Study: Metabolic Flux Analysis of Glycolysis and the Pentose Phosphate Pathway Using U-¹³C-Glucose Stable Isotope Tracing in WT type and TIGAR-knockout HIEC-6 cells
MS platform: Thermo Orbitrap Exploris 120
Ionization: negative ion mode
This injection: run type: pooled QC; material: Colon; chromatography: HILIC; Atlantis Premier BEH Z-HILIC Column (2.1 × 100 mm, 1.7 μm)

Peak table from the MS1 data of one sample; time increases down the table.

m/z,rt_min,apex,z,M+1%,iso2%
177.958,4.78,3.9e4,-,-,-
160.026,4.78,3.9e4,-,-,-
241.217,4.78,3.0e4,-,-,-
231.068,4.78,3.0e4,-,-,-
318.980,4.78,2.5e4,-,-,-
285.919,4.78,2.4e4,-,-,-
160.038,4.79,1.4e5,-,-,-
266.909,4.79,7.8e4,-,-,-
299.006,4.79,2.8e4,-,-,-
326.092,4.79,2.4e4,-,-,-
302.052,4.79,2.3e4,-,-,-
241.012,4.80,3.6e4,-,-,-
232.925,4.81,2.7e4,-,-,-
227.065,4.82,3.2e4,-,-,-
200.054,4.82,2.8e4,-,-,-
154.947,4.82,1.6e5,-,-,-
237.952,4.82,1.1e5,-,-,-
172.958,4.82,8.8e4,-,-,-
273.120,4.82,3.5e4,-,-,-
338.064,4.83,8.3e4,-,-,-
286.104,4.83,7.7e4,1,12,-
197.903,4.83,5.1e4,-,-,-
398.982,4.83,4.3e4,-,-,-
311.045,4.84,9.1e4,-,-,-
275.068,4.84,8.5e4,-,-,-
242.115,4.84,8.4e4,-,-,-
328.984,4.84,4.2e4,-,-,-
313.042,4.84,3.5e4,-,-,-
173.093,4.84,2.6e4,-,-,-
194.917,4.85,8.4e4,-,-,-
264.109,4.85,4.5e4,-,-,-
345.015,4.85,4.1e4,-,-,-
387.026,4.86,1.8e5,-,-,-
288.090,4.86,6.4e4,-,-,-
195.910,4.88,4.2e4,-,-,-
194.921,4.88,2.7e4,-,-,-
173.082,4.88,2.4e4,-,-,-
161.022,4.89,8.9e4,-,-,-
246.981,4.89,5.4e4,-,-,-
263.012,4.89,5.1e4,-,-,-
216.082,4.89,3.0e4,-,-,-
159.042,4.89,2.9e4,-,-,-
217.066,4.89,2.5e4,-,-,-
184.984,4.89,2.3e4,-,-,-
234.982,4.90,3.0e4,-,-,-
280.978,4.90,3.6e4,-,-,-
172.036,4.90,3.2e4,-,-,-
345.079,4.90,2.6e4,-,-,-
198.976,4.91,2.4e4,-,-,-
245.114,4.92,2.4e4,-,-,-
316.979,4.93,6.3e4,-,-,-
364.961,4.93,2.4e4,-,-,-
193.065,4.94,1.9e5,1,7,-
234.960,4.94,3.9e4,-,-,-
275.068,4.94,2.7e4,-,-,-
194.046,4.94,2.5e4,-,-,-
166.018,4.95,1.5e5,-,-,-
308.042,4.95,6.4e4,-,-,-
368.063,4.95,4.9e4,1,17,-
320.839,4.96,4.1e4,-,-,-
194.891,4.96,2.7e4,-,-,-
378.098,4.97,7.3e4,1,17,-
365.051,4.97,4.3e4,-,-,-
160.038,4.98,1.0e5,-,-,-
161.022,4.98,9.3e4,-,-,-
159.042,4.98,3.4e4,-,-,-
157.039,4.98,2.9e4,-,-,-
227.074,4.98,2.5e4,-,-,-
237.977,4.98,2.4e4,-,-,-
194.894,4.98,6.8e4,-,-,-
165.019,4.99,4.3e4,-,-,-
217.960,5.00,4.9e4,-,-,-
195.910,5.00,3.7e4,-,-,-
302.917,5.00,2.9e4,-,-,-
271.940,5.01,4.3e4,-,-,-
340.125,5.01,3.4e4,-,-,-
213.926,5.01,3.0e4,-,-,-
224.028,5.02,4.2e4,-,-,-
238.950,5.02,3.7e4,-,-,-
240.968,5.02,3.4e4,-,-,-
159.893,5.02,3.2e4,-,-,-
376.101,5.03,2.4e4,-,-,-
331.984,5.04,5.0e4,-,-,-
378.042,5.04,4.8e4,1,27,14
227.202,5.04,3.5e4,-,-,-
237.973,5.04,3.4e4,-,-,-
377.085,5.04,2.9e4,-,-,-
316.024,5.04,2.7e4,-,-,-
330.987,5.05,1.8e5,-,-,-
378.055,5.05,1.6e5,1,11,-
272.007,5.05,1.5e5,-,-,-
329.989,5.05,1.1e5,-,-,-
277.953,5.05,1.0e5,-,-,-
311.979,5.05,1.0e5,-,-,-
236.030,5.05,9.5e4,-,-,-
171.006,5.05,9.4e4,-,-,-
215.046,5.05,8.7e4,-,-,-
353.966,5.05,6.6e4,-,-,-
351.971,5.05,5.3e4,-,-,-
269.968,5.05,4.8e4,-,-,-
274.004,5.05,4.8e4,-,-,-
352.969,5.05,4.4e4,-,-,-
185.057,5.05,4.2e4,-,-,-
306.943,5.05,3.3e4,-,-,-
334.007,5.05,3.1e4,-,-,-
338.985,5.05,2.9e4,-,-,-
158.046,5.05,2.5e4,-,-,-
198.088,5.05,2.5e4,-,-,-
284.919,5.06,1.6e5,-,-,-
318.033,5.06,6.4e4,-,-,-
285.919,5.06,3.3e4,-,-,-
267.909,5.06,3.2e4,-,-,-
167.046,5.06,2.3e4,-,-,-
253.987,5.06,2.3e4,-,-,-
273.134,5.06,2.3e4,-,-,-
266.909,5.06,1.5e5,-,-,-
160.038,5.06,1.2e5,-,-,-
161.022,5.06,1.1e5,-,-,-
314.930,5.06,1.1e5,1,21,-
307.115,5.06,1.0e5,1,15,-
187.072,5.06,8.7e4,-,-,-
216.082,5.06,4.3e4,-,-,-
157.039,5.06,3.8e4,-,-,-
217.066,5.06,3.6e4,-,-,-
159.042,5.06,3.6e4,-,-,-
237.871,5.06,3.1e4,-,-,-
288.978,5.06,3.1e4,-,-,-
160.027,5.06,2.9e4,-,-,-
331.162,5.06,2.9e4,-,-,-
163.037,5.06,2.4e4,-,-,-
231.069,5.06,2.3e4,-,-,-
163.026,5.06,2.3e4,-,-,-
218.006,5.07,3.1e4,-,-,-
305.979,5.08,5.0e4,-,-,-
293.099,5.08,3.3e4,-,-,-
177.895,5.09,8.9e4,-,-,-
167.997,5.09,8.1e4,-,-,-
189.979,5.09,2.7e4,-,-,-
255.987,5.09,2.4e4,-,-,-
283.938,5.10,3.0e4,-,-,-
238.969,5.10,1.1e5,-,-,-
193.911,5.11,3.1e4,-,-,-
212.927,5.11,2.7e4,-,-,-
282.958,5.12,4.8e4,-,-,-
238.836,5.14,5.8e4,-,-,-
194.891,5.14,2.7e4,-,-,-
284.030,5.14,2.6e4,-,-,-
220.914,5.14,2.5e4,-,-,-
203.023,5.15,2.1e5,-,-,-
211.929,5.15,1.1e5,-,-,-
192.981,5.15,5.8e4,-,-,-
288.979,5.15,2.7e4,-,-,-
216.082,5.15,2.3e4,-,-,-
202.026,5.16,1.7e5,-,-,-
174.993,5.17,2.6e4,-,-,-
200.955,5.17,2.3e4,-,-,-
283.029,5.18,1.3e5,-,-,-
216.981,5.18,6.3e4,-,-,-
346.056,5.19,2.2e5,1,10,-
194.915,5.19,9.2e4,1,13,-
271.998,5.20,6.1e4,-,-,-
175.962,5.21,7.9e4,-,-,-
328.058,5.21,7.4e4,1,12,-
365.031,5.21,4.1e4,-,-,-
167.939,5.21,2.3e4,-,-,-
213.926,5.22,3.5e4,-,-,-
271.473,5.22,3.0e4,-,-,-
376.101,5.22,2.8e4,-,-,-
361.996,5.22,2.6e4,-,-,-
350.040,5.22,2.5e4,-,-,-
272.089,5.22,2.5e4,-,-,-
213.908,5.22,2.3e4,-,-,-
260.971,5.22,1.1e5,1,11,-
157.036,5.22,4.5e4,-,-,-
296.973,5.22,2.9e4,-,-,-
187.025,5.22,2.5e4,-,-,-
184.010,5.23,3.0e4,-,-,-
370.923,5.23,2.7e4,-,-,-
161.022,5.24,9.2e4,-,-,-
294.831,5.24,5.7e4,-,-,-
157.039,5.24,3.0e4,-,-,-
159.042,5.24,2.9e4,-,-,-
288.979,5.24,2.6e4,-,-,-
227.074,5.24,2.6e4,-,-,-
217.066,5.24,2.4e4,-,-,-
174.982,5.24,2.3e4,-,-,-
320.839,5.25,4.2e4,-,-,-
190.986,5.26,1.4e5,-,-,-
229.930,5.26,3.6e4,-,-,-
211.919,5.26,3.5e4,-,-,-
369.925,5.26,2.5e4,-,-,-
340.058,5.27,2.9e4,-,-,-
284.920,5.28,7.6e4,-,-,-
177.903,5.28,5.7e4,-,-,-
240.871,5.28,4.9e4,-,-,-
245.114,5.28,4.3e4,-,-,-
335.075,5.28,3.0e4,-,-,-
166.984,5.29,8.0e4,-,-,-
321.130,5.29,2.5e4,-,-,-
231.023,5.30,1.7e5,-,-,-
309.076,5.30,4.6e4,-,-,-
220.929,5.30,3.8e4,-,-,-
159.030,5.30,3.2e4,-,-,-
173.045,5.30,2.7e4,-,-,-
175.061,5.30,2.3e4,-,-,-
200.986,5.31,1.9e5,-,-,-
165.040,5.31,8.6e4,-,-,-
392.131,5.31,8.3e4,-,-,-
331.023,5.31,7.7e4,-,-,-
316.024,5.31,6.2e4,-,-,-
322.071,5.31,5.5e4,-,-,-
187.109,5.31,5.3e4,-,-,-
215.067,5.31,4.1e4,-,-,-
250.093,5.31,3.7e4,-,-,-
232.082,5.31,3.1e4,-,-,-
274.950,5.31,2.9e4,-,-,-
177.040,5.31,2.8e4,-,-,-
317.139,5.31,2.3e4,-,-,-
152.952,5.31,2.3e4,-,-,-
201.071,5.32,1.4e5,-,-,-
216.960,5.32,1.3e5,-,-,-
376.101,5.32,1.2e5,-,-,-
302.052,5.32,1.0e5,-,-,-
154.968,5.32,9.6e4,-,-,-
357.035,5.32,8.3e4,-,-,-
287.987,5.32,7.9e4,-,-,-
199.966,5.32,7.9e4,-,-,-
199.986,5.32,7.5e4,-,-,-
240.051,5.32,7.0e4,1,18,-
214.965,5.32,6.2e4,-,-,-
196.895,5.32,4.9e4,-,-,-
178.884,5.32,4.8e4,-,-,-
387.972,5.32,4.6e4,-,-,-
386.974,5.32,4.3e4,-,-,-
171.947,5.32,4.3e4,-,-,-
198.970,5.32,4.2e4,-,-,-
202.982,5.32,3.3e4,-,-,-
320.062,5.32,3.2e4,-,-,-
211.966,5.32,3.1e4,-,-,-
203.074,5.32,2.8e4,-,-,-
393.151,5.32,2.8e4,-,-,-
274.056,5.32,2.7e4,-,-,-
210.950,5.32,2.6e4,-,-,-
207.971,5.32,2.4e4,-,-,-
178.911,5.32,2.4e4,-,-,-
323.097,5.32,2.3e4,-,-,-
323.948,5.33,2.2e5,1,17,-
353.038,5.33,2.1e5,1,17,-
263.982,5.33,2.1e5,1,10,17
244.974,5.33,2.1e5,-,-,-
156.960,5.33,1.7e5,-,-,-
331.056,5.33,1.6e5,1,12,-
331.008,5.33,1.4e5,-,-,-
265.148,5.33,1.1e5,1,11,-
305.938,5.33,1.1e5,-,-,-
228.945,5.33,1.0e5,-,-,-
298.130,5.33,9.5e4,1,21,-
188.002,5.33,9.4e4,-,-,-
204.051,5.33,8.7e4,-,-,-
290.088,5.33,8.3e4,-,-,-
211.028,5.33,8.2e4,-,-,-
229.958,5.33,8.1e4,-,-,-
332.850,5.33,7.3e4,-,-,-
213.966,5.33,6.9e4,-,-,-
210.934,5.33,6.6e4,-,-,-
237.091,5.33,6.4e4,-,-,-
333.003,5.33,5.5e4,-,-,-
180.947,5.33,5.2e4,-,-,-
331.045,5.33,5.1e4,-,-,-
297.070,5.33,5.1e4,-,-,-
358.032,5.33,4.6e4,-,-,-
332.005,5.33,4.6e4,-,-,-
353.027,5.33,4.5e4,-,-,-
285.073,5.33,4.4e4,-,-,-
196.976,5.33,3.1e4,-,-,-
170.939,5.33,2.9e4,-,-,-
178.072,5.33,2.4e4,-,-,-
160.062,5.33,2.4e4,-,-,-
311.168,5.33,2.3e4,-,-,-
259.057,5.33,2.3e4,-,-,-
160.943,5.33,2.3e4,-,-,-
375.018,5.33,2.2e5,1,13,-
203.087,5.33,2.1e5,-,-,-
225.966,5.33,1.4e5,-,-,-
239.077,5.33,1.0e5,-,-,-
266.005,5.33,7.7e4,-,-,-
174.077,5.33,7.7e4,-,-,-
330.077,5.33,6.5e4,-,-,-
266.909,5.33,6.1e4,-,-,-
188.950,5.33,5.5e4,-,-,-
173.976,5.33,5.4e4,-,-,-
339.002,5.33,3.3e4,-,-,-
286.950,5.33,3.1e4,-,-,-
267.953,5.33,3.1e4,-,-,-
299.982,5.33,2.7e4,-,-,-
170.046,5.33,2.5e4,-,-,-
156.067,5.33,2.3e4,-,-,-
307.115,5.34,2.0e5,1,12,-
253.987,5.34,1.6e5,1,9,-
154.999,5.34,1.5e5,-,-,-
310.071,5.34,1.4e5,-,-,-
203.056,5.34,1.3e5,-,-,-
327.029,5.34,8.0e4,-,-,-
178.844,5.34,6.7e4,-,-,-
241.980,5.34,4.0e4,-,-,-
296.919,5.34,3.5e4,-,-,-
219.942,5.34,3.3e4,-,-,-
223.963,5.34,3.2e4,-,-,-
218.942,5.35,1.7e5,-,-,-
336.001,5.35,1.3e5,-,-,-
335.003,5.35,8.4e4,-,-,-
231.955,5.35,6.4e4,-,-,-
324.914,5.35,4.3e4,-,-,-
310.040,5.35,3.4e4,-,-,-
253.005,5.35,2.6e4,-,-,-
285.964,5.35,2.4e4,-,-,-
231.023,5.36,1.9e5,-,-,-
357.983,5.36,1.4e5,-,-,-
345.029,5.36,1.2e5,-,-,-
323.047,5.36,1.2e5,1,10,-
356.985,5.36,1.2e5,-,-,-
238.940,5.36,5.9e4,-,-,-
287.050,5.36,5.5e4,-,-,-
358.980,5.36,4.2e4,-,-,-
343.990,5.36,2.4e4,-,-,-
316.890,5.37,2.0e5,1,22,8
238.913,5.37,1.4e5,-,-,-
325.024,5.37,9.9e4,-,-,-
332.034,5.37,7.3e4,-,-,-
237.871,5.37,6.2e4,-,-,-
280.104,5.37,5.9e4,-,-,-
315.894,5.37,4.7e4,-,-,-
298.879,5.37,3.5e4,-,-,-
262.949,5.37,3.5e4,-,-,-
203.981,5.37,3.2e4,-,-,-
225.987,5.37,3.1e4,-,-,-
239.913,5.37,2.4e4,-,-,-
304.979,5.37,2.3e5,-,-,-
225.099,5.37,2.2e5,1,8,-
236.015,5.37,1.5e5,1,7,-
249.966,5.37,1.3e5,1,7,15
154.012,5.37,9.7e4,-,-,-
240.871,5.37,9.0e4,-,-,-
274.880,5.37,7.5e4,-,-,-
238.870,5.37,6.2e4,-,-,-
234.872,5.37,5.0e4,-,-,-
340.926,5.37,4.9e4,1,23,-
237.916,5.37,3.3e4,-,-,-
353.069,5.37,3.2e4,-,-,-
224.925,5.37,3.0e4,-,-,-
162.893,5.37,2.9e4,-,-,-
343.019,5.37,2.5e4,-,-,-
194.896,5.38,8.2e4,-,-,-
314.930,5.38,7.3e4,-,-,-
318.018,5.38,3.9e4,-,-,-
239.871,5.38,3.6e4,-,-,-
272.054,5.38,3.5e4,-,-,-
160.893,5.38,2.7e4,-,-,-
231.062,5.39,2.1e5,1,9,-
261.073,5.39,1.7e5,1,11,-
174.901,5.39,4.4e4,-,-,-
214.021,5.39,3.0e4,-,-,-
194.924,5.39,2.5e4,-,-,-
187.072,5.39,2.3e4,-,-,-
323.028,5.40,1.0e5,1,9,-
177.903,5.40,9.3e4,-,-,-
357.141,5.40,8.2e4,1,16,-
159.893,5.41,4.5e4,-,-,-
160.038,5.41,1.1e5,-,-,-
161.022,5.41,1.0e5,-,-,-
197.910,5.41,3.6e4,-,-,-
193.911,5.41,3.5e4,-,-,-
250.976,5.41,3.3e4,-,-,-
159.043,5.41,3.2e4,-,-,-
157.039,5.41,2.8e4,-,-,-
243.062,5.42,3.6e4,-,-,-
345.141,5.43,1.8e5,1,11,-
154.947,5.43,1.1e5,-,-,-
257.078,5.43,1.1e5,1,11,-
237.952,5.43,8.4e4,-,-,-
172.958,5.43,6.6e4,-,-,-
194.891,5.43,4.0e4,-,-,-
367.123,5.43,3.9e4,-,-,-
167.939,5.43,2.5e4,-,-,-
218.958,5.44,1.2e5,1,5,-
265.083,5.44,9.3e4,-,-,-
300.120,5.44,3.2e4,-,-,-
239.067,5.44,3.1e4,-,-,-
334.126,5.45,1.2e5,1,12,-
320.839,5.45,3.6e4,-,-,-
246.981,5.45,3.2e4,-,-,-
316.115,5.45,2.5e4,-,-,-
387.026,5.45,6.2e4,1,15,-
283.028,5.46,6.9e4,1,24,-
304.115,5.46,5.5e4,-,-,-
302.917,5.46,2.3e4,-,-,-
270.003,5.47,1.7e5,-,-,-
223.020,5.47,1.2e5,-,-,-
170.046,5.47,1.2e5,-,-,-
305.023,5.47,1.1e5,-,-,-
